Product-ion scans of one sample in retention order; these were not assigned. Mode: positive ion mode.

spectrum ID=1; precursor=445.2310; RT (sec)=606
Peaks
443.335  1000
443.298  897
399.245  511
299.154  147
375.218  136
233.987  130
387.223  130
426.264  125
189.159  120
344.747  120
153.051  114
400.231  114
442.246  114
332.963  109
343.141  109
149.129  103
372.232  103

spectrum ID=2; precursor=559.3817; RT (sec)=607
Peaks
559.382  1000
515.320  138
557.332  122
557.372  117
556.404  109
99.084  86
469.310  73
204.977  71
457.275  67
87.041  65
205.108  63
353.166  61
296.089  57
420.883  57
493.026  57
125.130  55
514.341  55
551.813  52
128.956  50
329.236  50
177.026  48
242.283  48
215.085  46
80.949  44
441.291  44
446.281  44
479.083  42
208.096  40

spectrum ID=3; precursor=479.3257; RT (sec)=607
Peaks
479.321  1000
98.986  151
268.178  122
124.935  110
98.062  96
193.941  96
334.007  84
194.078  72
410.944  70
397.328  67
458.973  67
222.974  61
477.331  61
411.190  52
178.118  49
417.300  49
270.976  46

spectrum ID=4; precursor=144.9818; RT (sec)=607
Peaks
121.965  1000
144.983  278
131.960  273
132.964  26
123.156  24

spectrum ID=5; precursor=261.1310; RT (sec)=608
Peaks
261.129  1000
124.090  93
218.029  66
205.121  58

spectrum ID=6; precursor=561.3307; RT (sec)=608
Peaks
561.326  1000
559.382  875
559.511  201
131.094  67
274.080  58
558.368  58
558.531  54
124.095  51
198.021  48
551.718  46
515.312  43
183.067  38
432.983  37
514.384  37
541.493  37
557.577  37
559.270  37
120.042  36
473.283  36
504.290  36
457.277  34
113.071  30
310.311  30
462.419  30
515.030  30
548.181  30
411.282  28
552.998  28

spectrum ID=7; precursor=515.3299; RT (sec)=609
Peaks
283.257  1000
326.229  507
229.151  480
513.475  467
350.177  387
137.058  373
176.974  346
375.002  333
512.414  293
184.911  280
432.965  280
250.989  267
292.823  253
169.003  240
469.311  240
512.997  240
495.822  227

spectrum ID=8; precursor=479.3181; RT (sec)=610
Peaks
476.319  1000
477.337  588
124.938  549
168.074  529
90.979  490
243.009  490
216.099  471
477.435  471
353.192  451
466.119  451
476.270  451
311.138  372
421.234  372
411.001  353
435.365  353
250.039  314
409.263  314

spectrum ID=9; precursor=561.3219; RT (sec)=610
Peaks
561.326  1000
559.380  691
559.518  208
90.977  59
195.118  50
184.070  48
282.274  46
516.323  42
80.947  40
89.064  40
426.074  37
363.735  35
83.086  34
124.071  34
400.239  34
515.370  33
126.073  32
352.311  32
487.343  32
515.322  32
286.992  28
443.002  28
515.289  28
458.259  27
162.107  26
518.968  26
457.278  24
531.355  24

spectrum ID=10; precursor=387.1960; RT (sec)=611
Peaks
387.199  1000
385.255  455
305.017  86
324.961  86
385.312  66
216.916  64
304.984  61
341.182  61
385.101  59
138.885  54
344.994  54
169.083  49
162.030  46
369.213  46

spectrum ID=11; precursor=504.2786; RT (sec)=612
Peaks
457.285  1000
437.197  488
501.373  395
399.248  349
501.320  337
190.870  314
90.978  291
333.188  279
456.276  244
502.303  221
190.902  186

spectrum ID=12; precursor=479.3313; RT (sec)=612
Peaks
311.137  1000
431.341  477
324.202  407
168.077  326
325.015  326
431.904  326
265.974  314
477.273  314
299.284  302
477.125  291
242.974  268
421.230  268
476.407  268
477.312  268
192.141  244
140.082  233
329.149  233
410.990  233
82.947  221

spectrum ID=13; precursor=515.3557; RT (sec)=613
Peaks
515.358  1000
469.313  120
512.369  47
513.515  43
301.170  42
473.021  41
449.082  39
513.278  38
290.912  35
512.496  35
190.904  33
158.974  32
327.203  32
289.127  31
387.995  31
89.062  30
125.051  28
256.265  28
286.110  28
470.290  28
432.352  27
499.375  27
283.267  26
459.414  26
512.422  26
453.331  24
470.340  24
472.279  24

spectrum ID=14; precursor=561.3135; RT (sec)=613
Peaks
559.383  1000
559.505  239
515.324  101
487.135  83
282.284  81
310.312  73
558.388  68
479.326  66
327.339  62
457.267  62
284.305  61
351.157  54
520.990  52
457.247  50
532.522  50
161.093  47
264.267  47
435.315  45
140.901  43
301.886  40
226.952  38
360.957  38
557.373  35
556.355  33
391.215  29
469.306  29
516.313  29
428.307  28

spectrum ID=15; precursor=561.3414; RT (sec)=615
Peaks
559.381  1000
559.514  275
515.320  112
458.279  67
559.459  56
395.006  51
441.153  47
427.315  45
282.275  40
499.802  40
558.844  36
428.967  33
504.410  31
162.996  29
166.098  29
227.089  28
395.220  28
435.809  28
559.292  28
504.601  27
473.258  25
457.263  24
286.127  23
437.202  21

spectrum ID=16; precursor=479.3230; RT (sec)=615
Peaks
479.322  1000
240.966  131
149.098  86
400.242  81
89.059  76
311.139  76
181.959  71
343.225  71
175.030  66
464.540  63
259.109  58
270.315  58
119.086  56
361.167  56
431.352  53
477.335  53
211.147  51
214.246  51
247.233  48
477.249  48
256.165  45
421.234  45

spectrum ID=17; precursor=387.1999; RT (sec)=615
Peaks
387.198  1000
385.250  283
341.192  94
342.198  70
197.121  44
385.180  44
184.892  41
327.168  41
328.004  41
370.290  41
250.969  38
317.127  38
278.975  36
273.045  35
343.221  33
269.135  32
221.132  30
283.151  30
384.126  30

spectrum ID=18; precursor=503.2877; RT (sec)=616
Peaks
503.283  1000
457.278  120
501.330  114
458.283  79
399.235  75
282.324  43
332.951  41
500.379  38
494.316  35
82.944  34
101.070  33
485.353  33
489.334  33
227.989  31
368.789  31
476.301  30
447.030  29
486.445  29
259.145  26
190.970  25
216.923  25
501.285  25
337.225  24
437.194  24
501.460  24
127.059  23
459.355  23
500.984  23

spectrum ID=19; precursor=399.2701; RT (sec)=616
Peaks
399.270  1000
281.244  114
162.007  111
339.165  97
397.381  97
101.097  90
397.291  86
397.342  80
397.196  73
199.071  69
232.999  69
299.143  66
299.269  55

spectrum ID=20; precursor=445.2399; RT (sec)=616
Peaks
445.239  1000
443.329  237
443.304  168
399.240  106
341.192  94
209.043  69
300.159  65
443.268  62
183.117  58
400.266  57
388.286  51
299.143  50
357.179  50
102.090  46
442.221  46
133.088  44
208.897  44
223.035  42
345.190  37
379.161  37
249.185  35
353.188  34

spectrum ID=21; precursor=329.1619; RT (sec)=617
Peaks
90.978  1000
158.962  729
283.155  610
327.385  576
287.989  543
262.926  424
91.982  373
256.062  373
290.831  356
327.040  356
261.941  339
275.206  322

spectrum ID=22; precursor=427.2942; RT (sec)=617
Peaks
90.972  1000
358.983  844
406.982  844
149.018  812
177.013  812
425.059  781
353.187  719
258.892  656
226.946  625
379.165  625
394.194  625
362.976  594
290.114  563

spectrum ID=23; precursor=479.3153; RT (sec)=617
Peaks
124.937  1000
140.066  761
345.028  652
477.341  652
184.885  587
465.389  587
421.210  565
460.949  565
98.985  522
283.182  522
173.130  478
354.901  478
421.242  457
332.111  435
463.395  370

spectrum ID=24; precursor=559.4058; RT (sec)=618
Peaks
515.318  1000
557.365  1000
557.301  782
557.445  753
556.360  666
539.434  536
158.966  522
457.282  522
203.128  507
126.029  464
556.458  464
167.148  449
399.091  435
90.978  420
439.231  420
459.277  420
469.322  420
189.108  406
226.874  391
165.089  348
399.243  348
283.149  333
427.272  333
483.232  319
239.089  304
513.345  304
531.339  304
171.137  290

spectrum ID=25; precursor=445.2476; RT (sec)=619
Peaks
443.302  1000
443.336  533
399.231  473
311.777  267
283.165  212
398.930  194
312.049  188
284.154  164
442.286  158
135.003  145
374.267  139
375.308  133
403.009  127
181.124  121
252.026  115
341.204  115
345.007  109
106.971  103
415.258  103

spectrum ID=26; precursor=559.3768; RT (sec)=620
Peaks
559.383  1000
515.322  138
87.045  103
557.546  57
419.006  56
140.051  53
260.763  40
364.923  40
556.419  40
254.011  39
521.015  39
184.096  37
319.138  37
158.966  36
205.105  36
425.216  36
297.998  34
541.398  33
557.400  33
557.429  30
172.140  29
469.333  29
294.059  27
516.324  27
215.145  26
556.379  26
123.939  24
457.278  24

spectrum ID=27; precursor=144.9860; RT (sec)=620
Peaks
121.966  1000
131.962  138
122.963  35
138.994  23

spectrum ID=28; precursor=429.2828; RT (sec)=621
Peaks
427.300  1000
429.277  584
225.015  117
244.848  117
171.139  103
226.952  96
311.295  93
227.950  86
312.287  79
227.089  69
373.147  65
158.963  62

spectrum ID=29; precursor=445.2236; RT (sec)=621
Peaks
443.293  1000
443.323  760
399.230  680
109.100  536
342.204  536
80.949  416
400.245  416
341.205  288
299.171  240
187.007  224
398.379  224
107.085  216
443.256  192
276.949  184
275.131  176
226.095  160
249.190  160
89.063  152

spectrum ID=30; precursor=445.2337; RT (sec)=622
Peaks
443.298  1000
140.044  909
424.984  691
443.341  636
269.143  600
405.982  600
443.201  600
115.995  582
226.117  509
400.261  509
442.738  491
190.171  400
399.236  382
203.185  364
375.217  364
226.951  309
306.927  309
429.655  291

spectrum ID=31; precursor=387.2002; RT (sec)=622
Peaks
387.196  1000
385.256  206
92.866  64
319.006  64
247.121  56
331.217  46
295.187  44
168.081  31
283.155  31
341.191  31
358.205  29
385.184  29

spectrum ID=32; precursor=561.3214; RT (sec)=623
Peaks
561.323  1000
559.381  620
559.519  388
515.321  119
559.241  56
267.121  55
283.152  52
516.323  51
559.469  51
193.954  48
491.307  48
505.086  45
173.149  40
111.120  39
182.122  39
394.966  39
380.203  37
357.318  36
259.087  31
226.946  30
487.324  28
559.308  28
457.275  27
558.802  24

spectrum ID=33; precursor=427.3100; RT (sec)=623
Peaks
90.975  1000
311.296  573
229.170  537
190.101  415
227.118  403
162.996  317
177.057  317
384.254  317
386.994  305
208.912  293
185.012  256
301.143  244
324.364  244
387.177  244
164.867  232
223.977  232
358.105  232
425.296  232
190.901  220
425.206  220
258.890  195

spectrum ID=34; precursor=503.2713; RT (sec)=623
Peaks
457.278  1000
501.356  500
459.279  307
501.306  254
500.353  219
104.970  202
480.468  193
501.575  184
169.008  175
216.937  175
315.054  175
330.192  175
399.235  175
466.391  158

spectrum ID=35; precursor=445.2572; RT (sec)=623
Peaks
443.335  1000
443.295  805
399.235  564
341.189  436
107.971  308
353.227  241
318.990  233
299.159  218
358.133  218
321.238  210
187.100  203
397.889  195
190.907  180
422.986  158
400.247  150
132.982  143
199.068  143
357.178  143
240.961  135
381.027  135
377.160  128
216.921  120
232.173  120

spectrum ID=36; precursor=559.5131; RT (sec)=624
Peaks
559.516  1000
557.381  71
515.323  70
516.315  67
358.949  42
519.871  40
306.115  39
557.532  38
261.162  37
557.438  37
199.033  36
210.079  33
233.733  33
287.089  33
168.064  32
205.112  32
330.854  30
134.992  29
267.315  29
457.276  29
474.482  29
499.297  29
516.970  29
557.252  29
90.977  27
118.094  27
292.280  27
349.358  27

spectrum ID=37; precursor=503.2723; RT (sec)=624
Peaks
501.378  1000
120.991  493
424.748  415
101.076  390
457.268  377
501.206  364
247.201  351
266.917  299
203.067  260
308.910  260
399.207  260
441.276  260
500.266  260
501.291  260
423.958  247
501.259  247
381.316  234
436.972  234
400.190  221
413.154  208

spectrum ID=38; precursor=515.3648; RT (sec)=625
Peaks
513.343  1000
512.503  871
256.249  759
318.792  629
284.271  555
242.849  518
469.299  500
301.158  482
133.084  445
311.289  407
446.988  389
479.277  389
350.994  370
224.945  352
122.067  333
343.821  315
457.277  296

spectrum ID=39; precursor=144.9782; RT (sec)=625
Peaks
121.965  1000
131.962  157
122.953  54
110.945  37
123.959  27

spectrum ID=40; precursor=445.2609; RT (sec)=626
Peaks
443.333  1000
341.196  756
443.293  593
399.246  415
80.948  385
401.989  245
442.324  230
275.162  222
106.968  193
353.232  185
276.231  170
293.137  170
400.241  170
150.039  156
307.108  148
343.206  148
225.806  141
299.164  126
401.239  126

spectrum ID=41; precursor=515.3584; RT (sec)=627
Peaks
515.359  1000
512.511  162
513.512  80
83.085  74
512.998  66
472.980  59
505.268  55
285.270  53
132.983  51
370.224  49
510.905  49
158.966  47
218.915  47
255.236  47
499.212  47
264.925  45
378.823  43
411.294  43
466.234  41
512.470  41
242.927  39
469.234  39
285.168  37
195.124  35
336.943  35

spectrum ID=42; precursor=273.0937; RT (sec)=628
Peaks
273.094  1000
271.322  689
256.255  235
233.026  193
118.062  177
212.244  160
254.249  143

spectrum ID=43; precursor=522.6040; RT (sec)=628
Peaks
479.321  1000
520.357  514
520.307  374
430.346  337
493.825  299
157.007  280
85.100  271
184.883  262
158.964  243
265.075  243
135.119  224
315.230  224
333.143  215
393.225  215
455.971  206
458.281  206
480.324  196
501.287  196
518.825  187
518.517  168
437.195  159
124.086  150

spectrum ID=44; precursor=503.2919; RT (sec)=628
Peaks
501.355  1000
501.313  504
457.285  465
437.204  357
394.240  349
333.006  248
432.976  240
168.075  225
264.021  217
126.893  209
465.334  202
90.977  194
501.203  194
82.943  186
482.026  186
335.212  178
412.865  178
494.689  178
459.288  171
500.402  171
89.061  163
301.003  163
417.239  140

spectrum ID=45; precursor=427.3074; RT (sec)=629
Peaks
427.305  1000
176.081  92
90.977  61
162.998  59
425.222  50
158.970  41
113.058  40
386.982  38
425.358  38
425.484  31
423.958  29

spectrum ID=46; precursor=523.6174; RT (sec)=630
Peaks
479.327  1000
520.293  414
298.339  391
376.168  333
520.558  310
520.827  299
388.127  287
119.088  276
460.984  276
405.222  253
480.226  253
240.268  241
285.109  207
352.964  207
480.360  207
242.280  195

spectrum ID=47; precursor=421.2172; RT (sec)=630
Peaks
321.143  1000
146.982  385
221.053  340
419.293  262
322.147  156
90.975  151
218.920  151
416.504  151
220.953  147
222.060  147
335.964  128
241.040  124
203.044  119
381.012  119
281.099  115
375.346  115
239.061  110
218.998  106
419.020  106
195.120  101
219.052  101
283.112  96
322.116  87
123.079  83
356.150  73

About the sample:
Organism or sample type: Homo sapiens
Acquired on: maXis
Study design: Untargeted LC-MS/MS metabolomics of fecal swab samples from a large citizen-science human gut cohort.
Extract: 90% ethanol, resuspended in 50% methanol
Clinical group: unhealthy (not otherwise specified)
Material: feces
Project: AmericanGut3K dataset
